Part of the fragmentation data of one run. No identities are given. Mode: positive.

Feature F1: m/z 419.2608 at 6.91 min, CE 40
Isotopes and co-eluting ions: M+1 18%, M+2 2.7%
Weak (<4%)	418.9921 / 419.4738
Very strong (>50%)	419.2607

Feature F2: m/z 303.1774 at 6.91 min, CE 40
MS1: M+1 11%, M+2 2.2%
Weak (<4%)	91.0545 / 212.2367 / 58.0657
Very strong (>50%)	303.1770

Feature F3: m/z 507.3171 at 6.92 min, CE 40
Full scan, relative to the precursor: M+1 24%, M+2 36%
Weak (<4%)	303.0721
Medium (4-15%)	450.3640 / 507.3242
Very strong (>50%)	80.9482 / 449.3589

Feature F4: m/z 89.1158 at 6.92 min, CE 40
Medium (4-15%)	72.0813
Very strong (>50%)	89.1160 / 72.0449

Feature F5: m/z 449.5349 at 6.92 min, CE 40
Strong (15-50%)	50.0372
Very strong (>50%)	337.2340

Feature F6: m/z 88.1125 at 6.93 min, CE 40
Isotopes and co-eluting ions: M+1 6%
Weak (<4%)	72.0449 / 70.0658 / 55.0549 / 53.0030
Very strong (>50%)	88.1124

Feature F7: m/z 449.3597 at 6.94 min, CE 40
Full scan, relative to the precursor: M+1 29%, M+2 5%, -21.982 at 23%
Weak (<4%)	337.2349
Very strong (>50%)	449.3589

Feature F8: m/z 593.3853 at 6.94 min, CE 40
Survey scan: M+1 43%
Weak (<4%)	535.3507 / 65.9279 / 65.9344
Very strong (>50%)	593.3868

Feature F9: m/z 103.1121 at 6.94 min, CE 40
Weak (<4%)	95.0493 / 60.0449 / 77.0390 / 75.1002 / 85.8683
Medium (4-15%)	58.0660
Very strong (>50%)	60.0813 / 61.0846

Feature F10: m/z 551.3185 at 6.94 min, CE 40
Weak (<4%)	199.0923
Medium (4-15%)	212.7511
Strong (15-50%)	303.0598
Very strong (>50%)	551.3243

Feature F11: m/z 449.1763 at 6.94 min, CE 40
Very strong (>50%)	337.2355

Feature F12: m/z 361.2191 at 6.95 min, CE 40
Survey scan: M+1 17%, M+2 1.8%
Weak (<4%)	361.4322 / 361.3871
Very strong (>50%)	361.2186

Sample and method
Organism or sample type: Homo sapiens
Mass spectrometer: Thermo Q Exactive HF-X Orbitrap
Study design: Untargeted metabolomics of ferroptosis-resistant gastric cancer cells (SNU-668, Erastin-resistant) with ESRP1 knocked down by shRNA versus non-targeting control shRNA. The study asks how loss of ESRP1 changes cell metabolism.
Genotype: ESRP1 knockdown (shRNA)
Material: gastric cancer cells
Strain: SNU-668 Erastin-resistant
Method: positive ion mode
Run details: sample source: siESRP1_3
Project: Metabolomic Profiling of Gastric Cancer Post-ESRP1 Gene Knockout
